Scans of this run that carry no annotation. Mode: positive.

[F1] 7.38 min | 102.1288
<mz_values>60.0470 60.0840 102.1284</mz_values>
<intensity_values>6895 2710 10000</intensity_values>

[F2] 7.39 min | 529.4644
<mz_values>219.1769 235.1734 512.4797 529.4611</mz_values>
<intensity_values>1074 3040 616 10000</intensity_values>

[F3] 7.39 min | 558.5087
<mz_values>285.2426 313.2729 523.4685 558.5098</mz_values>
<intensity_values>839 1052 10000 1061</intensity_values>

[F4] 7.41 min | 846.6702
<mz_values>184.0734 788.6183</mz_values>
<intensity_values>1317 10000</intensity_values>

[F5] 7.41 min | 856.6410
<mz_values>184.0723 798.6371 856.6451</mz_values>
<intensity_values>1223 4534 10000</intensity_values>

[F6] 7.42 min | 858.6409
<mz_values>184.0735 799.6268 799.6686 800.6740 858.6404</mz_values>
<intensity_values>1794 676 601 10000 7871</intensity_values>

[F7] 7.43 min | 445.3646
<mz_values>69.0726 121.1085 135.1213 139.0727 147.1172 149.1340 165.0880 185.1146 195.1148 217.1176 287.2767 289.2789 307.2998 385.3472 417.3880 427.3734 428.3888 445.3665</mz_values>
<intensity_values>327 324 228 464 477 720 316 802 412 145 333 836 1034 193 903 1422 2238 10000</intensity_values>

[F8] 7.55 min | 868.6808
<mz_values>184.0731 809.5366 810.6031 810.6693 812.6138</mz_values>
<intensity_values>1320 629 10000 720 644</intensity_values>

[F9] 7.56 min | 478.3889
<mz_values>88.1142 337.2773 396.4299 460.2458 478.3932</mz_values>
<intensity_values>10000 670 969 522 7925</intensity_values>

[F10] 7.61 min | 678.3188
<mz_values>369.3661 580.5410 580.5619</mz_values>
<intensity_values>1959 10000 1637</intensity_values>

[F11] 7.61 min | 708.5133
<mz_values>439.2034 495.2662 551.3286 607.3920 663.4561 708.5117</mz_values>
<intensity_values>384 1111 1562 2443 5020 10000</intensity_values>

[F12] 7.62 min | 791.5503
<mz_values>87.0586 129.1034 184.0711 185.0775 186.0764 187.0734 188.0896 606.5308 685.4203 732.4974</mz_values>
<intensity_values>1942 9060 10000 4224 3426 934 468 561 894 924</intensity_values>

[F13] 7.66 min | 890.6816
<mz_values>184.0717 184.0835 442.2921 789.7004</mz_values>
<intensity_values>10000 2610 1619 3244</intensity_values>

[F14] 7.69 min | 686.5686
<mz_values>203.1786 205.0902 279.1631 313.2536 337.2704 339.2893 387.2755 387.2909 389.3253 391.2857 651.5428 669.5406 686.5744</mz_values>
<intensity_values>272 312 387 1253 567 3019 402 2072 591 1096 4472 6248 10000</intensity_values>

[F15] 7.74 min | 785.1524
<mz_values>184.0727</mz_values>
<intensity_values>10000</intensity_values>

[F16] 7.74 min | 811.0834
<mz_values>184.0718 626.5894 627.5903 750.5770 751.5756</mz_values>
<intensity_values>867 632 6338 766 10000</intensity_values>

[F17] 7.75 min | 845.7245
<mz_values>184.0729 787.6680 845.7205</mz_values>
<intensity_values>1331 10000 1923</intensity_values>

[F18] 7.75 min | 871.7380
<mz_values>184.0738 813.6859 871.7401</mz_values>
<intensity_values>1447 10000 1399</intensity_values>

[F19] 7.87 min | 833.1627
<mz_values>184.0686 184.0802 392.3923 612.6182 630.6142 630.6443 774.5287 774.5504 803.1335 803.6255 814.6787 833.1616</mz_values>
<intensity_values>296 247 216 180 183 274 101 810 412 206 208 10000</intensity_values>

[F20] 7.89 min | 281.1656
<mz_values>149.0251 150.0271 151.0284 206.0874 206.0954 207.0917 281.1638</mz_values>
<intensity_values>5015 7046 10000 609 472 2050 2008</intensity_values>

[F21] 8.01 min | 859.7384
<mz_values>184.0738 801.6851</mz_values>
<intensity_values>1263 10000</intensity_values>

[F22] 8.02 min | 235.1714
<mz_values>57.0706 123.0461 134.0757 179.1095 235.1698</mz_values>
<intensity_values>498 325 170 2087 10000</intensity_values>

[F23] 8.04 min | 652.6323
<mz_values>59.0624 263.2359 339.2860 355.2848 379.2830 381.3082 407.3105 435.3354 435.3619 519.4516 547.4720 575.4764 575.4968 575.5284 617.5396 617.5651 634.6192 652.6304</mz_values>
<intensity_values>575 866 418 5366 2668 546 1536 1473 547 1553 1623 586 1269 838 651 1439 792 10000</intensity_values>

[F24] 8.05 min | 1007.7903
<mz_values>413.2623 617.5097 617.5571 947.6534 1007.7891</mz_values>
<intensity_values>6279 10000 572 642 8350</intensity_values>

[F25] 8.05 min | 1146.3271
<mz_values>221.0791 266.9960 281.0489 295.1007 297.0838 341.0176 355.0696 371.1021 429.0927 445.1234 503.1014 519.1480 577.1288 889.2485 1095.2762 1111.2856 1111.3289 1146.3284</mz_values>
<intensity_values>100 117 443 95 95 403 1339 1251 934 780 325 223 103 122 142 1028 279 10000</intensity_values>

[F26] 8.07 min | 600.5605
<mz_values>299.2560 313.2739 327.2859 383.3046 565.5175 583.5221 600.5604</mz_values>
<intensity_values>541 1807 2366 387 8306 409 10000</intensity_values>

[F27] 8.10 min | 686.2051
<mz_values>149.0238 205.0863 279.1609 341.0175 343.0140 355.0761 356.0660 357.0637 369.3456 391.2862 402.9806 429.0925 430.0883 431.0711 431.0898 653.1639 684.0507 686.2030</mz_values>
<intensity_values>862 233 1081 384 665 316 223 357 181 3091 265 528 372 255 843 169 198 10000</intensity_values>

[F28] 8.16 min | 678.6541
<mz_values>59.0650 266.2515 370.3645 379.2812 381.3044 383.3169 405.2956 489.3994 545.4549 573.4965 580.5263 580.5508 601.5051 601.5211 660.6189 661.4487 661.5406 678.6520</mz_values>
<intensity_values>808 2232 2227 2867 1951 2649 1059 1512 1474 1008 2877 887 774 2008 1352 3129 3922 10000</intensity_values>

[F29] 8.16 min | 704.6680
<mz_values>59.0625 184.0733 317.2001 336.2192 369.3601 370.3509 370.3685 628.6136 704.6683</mz_values>
<intensity_values>557 723 156 240 56 168 224 219 10000</intensity_values>

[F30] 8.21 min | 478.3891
<mz_values>88.1130 162.9465 418.8278 427.3188 427.8313 478.3909</mz_values>
<intensity_values>9717 393 2700 477 7095 10000</intensity_values>

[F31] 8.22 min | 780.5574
<mz_values>184.0780 264.2804 361.2676 507.3815 597.4865 721.4669 721.4907 737.5568 745.6330 780.5588</mz_values>
<intensity_values>169 177 59 281 1030 84 1006 805 809 10000</intensity_values>

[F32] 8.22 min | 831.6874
<mz_values>59.0637 184.0739 632.6511 651.6681 655.6105 669.6729 772.5013 773.6675 813.6686 813.7080 814.6312 825.6653 831.6941</mz_values>
<intensity_values>110 977 361 183 275 835 448 100 994 665 205 309 10000</intensity_values>

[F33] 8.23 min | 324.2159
<mz_values>55.0560 86.0953 149.0239 205.0848 279.1557 289.1759 324.2200</mz_values>
<intensity_values>330 962 2804 955 1485 756 10000</intensity_values>

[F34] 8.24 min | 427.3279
<mz_values>93.0722 162.9458 185.1172 222.0263 264.2646 383.1830 418.3363 427.3294</mz_values>
<intensity_values>435 1301 2759 1790 2197 1176 1382 10000</intensity_values>

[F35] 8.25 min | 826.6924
<mz_values>184.0722 654.6138 768.5978 778.6055 815.7014 816.7141</mz_values>
<intensity_values>2595 1204 700 2216 10000 423</intensity_values>

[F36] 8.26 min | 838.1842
<mz_values>654.6157 655.6162 778.6129 779.6131 838.1782</mz_values>
<intensity_values>7304 991 10000 1960 545</intensity_values>

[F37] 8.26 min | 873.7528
<mz_values>184.0730 815.6976 873.7527</mz_values>
<intensity_values>1189 10000 2144</intensity_values>

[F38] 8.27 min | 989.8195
<mz_values>184.0714 815.6978 989.8104</mz_values>
<intensity_values>1080 9321 10000</intensity_values>

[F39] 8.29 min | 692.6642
<mz_values>59.0634 189.0120 301.1424 302.1427 413.2638 414.2709 692.6653</mz_values>
<intensity_values>667 311 3081 1951 5967 7515 10000</intensity_values>

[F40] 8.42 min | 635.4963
<mz_values>165.0939 262.2472 262.2628 263.2558 264.2686 265.2662 370.3588 605.6138 617.6017 617.6283 618.6384 635.4969</mz_values>
<intensity_values>288 856 454 1274 958 731 486 414 6255 667 279 10000</intensity_values>

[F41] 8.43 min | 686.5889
<mz_values>149.0221 167.0362 205.0877 261.1450 267.2787 279.1622 369.3466 385.3300 391.2852 651.5572 669.5959</mz_values>
<intensity_values>2610 1102 694 523 415 3117 488 819 10000 2334 469</intensity_values>

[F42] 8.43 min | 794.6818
<mz_values>132.1357 184.0726 264.2687 494.3969 495.4061 503.4004 520.4130 577.5320 579.5396 614.6264 614.6557 616.6350 632.6364 653.5209 699.2501 735.4930 759.6311 794.6795</mz_values>
<intensity_values>665 769 1323 276 231 140 331 224 200 995 103 566 209 106 164 225 685 10000</intensity_values>

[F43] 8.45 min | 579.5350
<mz_values>301.1416 579.5351</mz_values>
<intensity_values>10000 4253</intensity_values>

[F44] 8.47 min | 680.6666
<mz_values>59.0635 383.3166 407.3194 439.2031 495.2665 551.3258 575.5063 607.3910 663.4536 680.6680</mz_values>
<intensity_values>446 648 525 436 1686 2004 516 2854 10000 5273</intensity_values>

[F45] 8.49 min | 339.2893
<mz_values>59.0631 98.9716 121.1007 149.1295 209.0739 227.0856 256.9574 265.2448 339.2889</mz_values>
<intensity_values>1121 278 1077 342 405 632 1794 608 10000</intensity_values>

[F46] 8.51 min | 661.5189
<mz_values>301.1281 301.1426 383.1505 643.5511</mz_values>
<intensity_values>3914 10000 7246 989</intensity_values>

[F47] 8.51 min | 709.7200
<mz_values>59.0620 88.1130 282.2769 430.2548 496.2826 552.3239 594.5277 594.5759 604.5681 604.5984 608.3735 608.4264 622.6359 664.4512 664.4821 674.5735 692.6431 709.7205</mz_values>
<intensity_values>193 1715 251 248 133 772 364 146 147 1065 368 432 298 1155 77 78 157 10000</intensity_values>

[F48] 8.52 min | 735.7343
<mz_values>59.0617 59.0701 88.1142 184.0734 282.2809 284.2664 630.5898 630.6292 648.6319 735.7289</mz_values>
<intensity_values>199 51 1255 380 221 167 331 910 797 10000</intensity_values>

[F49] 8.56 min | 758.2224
<mz_values>147.0653 184.0730 207.0331 221.0881 281.0522 295.1018 326.9654 341.0173 355.0711 415.0372 429.0918 503.1077 503.1438 741.1835 758.2196</mz_values>
<intensity_values>150 453 107 220 1063 139 101 524 334 302 839 818 55 53 10000</intensity_values>

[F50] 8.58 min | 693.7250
<mz_values>88.1123 262.2522 301.1378 302.1473 303.1465 394.3419 396.3589 413.2708 414.2665 415.2600 415.2777 579.5295 606.6279 630.6166 648.6230 658.5894 676.5834 693.7245</mz_values>
<intensity_values>1849 1013 735 978 907 414 477 1857 3401 934 1919 769 1215 2583 708 2603 542 10000</intensity_values>

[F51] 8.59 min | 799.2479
<mz_values>59.0638 149.0233 167.0317 184.0685 279.1687 337.2915 391.2863 392.2740 392.2892 781.6718 797.0967</mz_values>
<intensity_values>4610 4444 1917 7405 1352 1981 10000 1068 3738 1508 3045</intensity_values>

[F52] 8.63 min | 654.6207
<mz_values>339.2858 341.2956 355.3248 619.5704 636.6237 636.6649 637.3053 654.6283</mz_values>
<intensity_values>181 114 540 1359 527 869 1272 10000</intensity_values>

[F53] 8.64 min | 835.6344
<mz_values>184.0747 362.2913 521.4438 521.4785 548.4856 573.4783 652.6026 661.5502 715.4691 775.5240 776.5178 776.5532 776.5754 776.6074 776.6373 800.6887</mz_values>
<intensity_values>967 775 465 697 477 731 5147 786 1634 1701 567 1702 2736 2919 1135 10000</intensity_values>

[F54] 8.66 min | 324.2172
<mz_values>149.0226 205.0840 279.1533 279.1640 289.2093 307.2173 324.2163</mz_values>
<intensity_values>4641 1148 2353 2143 818 843 10000</intensity_values>

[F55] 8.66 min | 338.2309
<mz_values>59.0624 60.0672 60.0815 149.0195 205.1851 256.2660</mz_values>
<intensity_values>10000 2157 3401 906 1063 1188</intensity_values>

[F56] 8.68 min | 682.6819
<mz_values>465.3943 496.2740 497.2599 497.2977 552.3340 553.3318 553.3625 609.3963 665.4598</mz_values>
<intensity_values>925 627 802 653 586 1409 422 2495 10000</intensity_values>

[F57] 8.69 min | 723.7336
<mz_values>88.1133 175.1524 264.2666 319.2231 369.3503 370.3553 439.2014 495.2561 551.3289 607.3896 618.6163 618.6516 636.6326 663.4521 688.5720 706.4995 706.5970 723.7372</mz_values>
<intensity_values>1870 298 306 304 3420 5381 295 286 591 1255 1141 283 812 3547 380 446 374 10000</intensity_values>

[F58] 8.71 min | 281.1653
<mz_values>121.0281 149.0235 150.0261 151.0282 206.0888 207.0913 281.1677</mz_values>
<intensity_values>480 6006 8340 10000 1049 1803 2335</intensity_values>

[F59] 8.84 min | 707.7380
<mz_values>88.1133 369.3477 409.3523 411.3499 429.2383 434.3287 434.3492 491.4081 523.4869 524.4813 620.6292 630.5370 647.5760 648.5450 672.5879 690.4421 690.7156 707.7413</mz_values>
<intensity_values>1963 1507 1124 895 3656 749 749 1630 972 1833 1181 862 1538 916 2034 773 902 10000</intensity_values>

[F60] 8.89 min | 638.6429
<mz_values>284.2981 288.2952 302.3074 335.1760 354.3766 509.1782 565.2513 602.6140 603.5295 620.6275 621.2909 621.3159 621.5866 638.6417</mz_values>
<intensity_values>453 180 277 194 216 958 576 347 239 3992 538 2443 309 10000</intensity_values>

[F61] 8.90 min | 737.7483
<mz_values>88.1136 264.2707 579.5336 614.6159 632.6351 650.6505 702.5965 720.5118 735.3993 737.7501</mz_values>
<intensity_values>1925 306 123 95 1702 693 77 128 127 10000</intensity_values>

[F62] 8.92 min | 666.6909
<mz_values>59.0626 265.2841 311.2804 365.2997 369.3304 369.3666 371.3349 388.3465 496.2763 497.2592 497.2799 498.2719 554.3384 610.4031 631.5577 648.6588 649.4062 649.6004</mz_values>
<intensity_values>3245 1421 1155 1251 1257 1887 1261 860 1944 1668 973 2434 2054 3773 1645 10000 4170 1112</intensity_values>

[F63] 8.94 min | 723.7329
<mz_values>59.0638 369.3575 370.3643 439.1995 495.2650 551.3224 607.3654 607.3885 607.4211 608.5630 614.6159 632.6295 632.6514 650.6135 650.6603 663.4542 706.4861 723.7403</mz_values>
<intensity_values>528 633 1303 460 1343 2177 889 1507 451 767 544 1814 887 560 560 10000 1847 4315</intensity_values>

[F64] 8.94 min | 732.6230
<mz_values>184.0718 205.1628 369.3612 461.3601 493.4265 519.4391 547.4874 549.4559 549.4900 672.6003 672.6257 674.6104 674.6450 715.5771 715.6108 732.6133</mz_values>
<intensity_values>542 150 529 423 262 179 123 184 1783 102 1804 204 273 316 211 10000</intensity_values>

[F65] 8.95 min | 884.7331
<mz_values>219.1706 277.2179 523.4730 573.4876 575.5059 585.4559 587.4642 589.4775 599.4960 601.5130 611.4644 613.4783 613.4968 615.4954 849.6763 849.7032 867.7029 884.7252</mz_values>
<intensity_values>160 241 239 659 759 216 1084 603 195 220 960 370 229 153 330 241 3398 10000</intensity_values>

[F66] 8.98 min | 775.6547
<mz_values>59.0620 88.1120 89.0733 184.0726 445.1880 445.2135 466.4114 476.3693 576.5262 674.6181 715.4539 715.4806 715.5150 775.6597</mz_values>
<intensity_values>669 180 68 341 202 152 155 209 115 62 352 704 128 10000</intensity_values>

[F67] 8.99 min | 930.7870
<mz_values>293.2119 577.5182 603.5353 613.4854 629.4743 631.4940 633.5106 895.7432 913.7443 930.7827</mz_values>
<intensity_values>418 759 1404 151 220 3630 247 561 693 10000</intensity_values>

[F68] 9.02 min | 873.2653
<mz_values>59.0607 59.0678 184.0717 543.3461 551.4931 573.4397 590.4880 598.5221 605.5472 617.5244 786.5848 786.6226 813.4751 837.6716 855.6971 855.7357 856.7359 873.2717</mz_values>
<intensity_values>370 100 867 105 106 251 146 110 74 112 308 70 384 130 569 526 88 10000</intensity_values>

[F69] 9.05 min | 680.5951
<mz_values>369.3533 495.2635 551.3296 607.3887 645.5594 663.4539</mz_values>
<intensity_values>1703 1891 1964 3101 956 10000</intensity_values>

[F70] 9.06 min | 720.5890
<mz_values>161.1406 184.0749 317.2096 335.2143 367.3300 369.3547 371.3731 579.5263 685.6199 703.5932 720.5803</mz_values>
<intensity_values>272 508 619 776 205 4802 309 2861 2732 993 10000</intensity_values>

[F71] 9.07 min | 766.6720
<mz_values>88.1140 102.1272 103.1343 184.0724 577.5469 628.6170 647.6514 665.4680 731.6092 731.6902 749.5428 766.6768</mz_values>
<intensity_values>1079 1109 297 1423 820 489 621 252 264 396 935 10000</intensity_values>

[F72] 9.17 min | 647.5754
<mz_values>95.0828 147.1188 264.2635 279.2299 347.1764 359.2916 367.3290 369.3532 371.2842 385.2969 439.3677 441.2894 535.4474 549.4612 591.3997 629.5515 629.6305 647.5718</mz_values>
<intensity_values>154 141 194 620 291 172 229 1174 129 112 190 245 199 157 163 120 240 10000</intensity_values>

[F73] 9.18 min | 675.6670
<mz_values>360.3518 640.6282 675.6663</mz_values>
<intensity_values>2632 10000 1448</intensity_values>

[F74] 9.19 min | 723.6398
<mz_values>59.0634 369.3538 370.3575 371.3480 439.2111 478.4046 495.2646 551.3244 552.3550 564.5344 607.3855 663.4515 664.4637 681.5997 706.5041 723.6340</mz_values>
<intensity_values>613 96 282 80 92 85 315 248 105 66 586 1643 115 131 74 10000</intensity_values>

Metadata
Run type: pooled QC
Title: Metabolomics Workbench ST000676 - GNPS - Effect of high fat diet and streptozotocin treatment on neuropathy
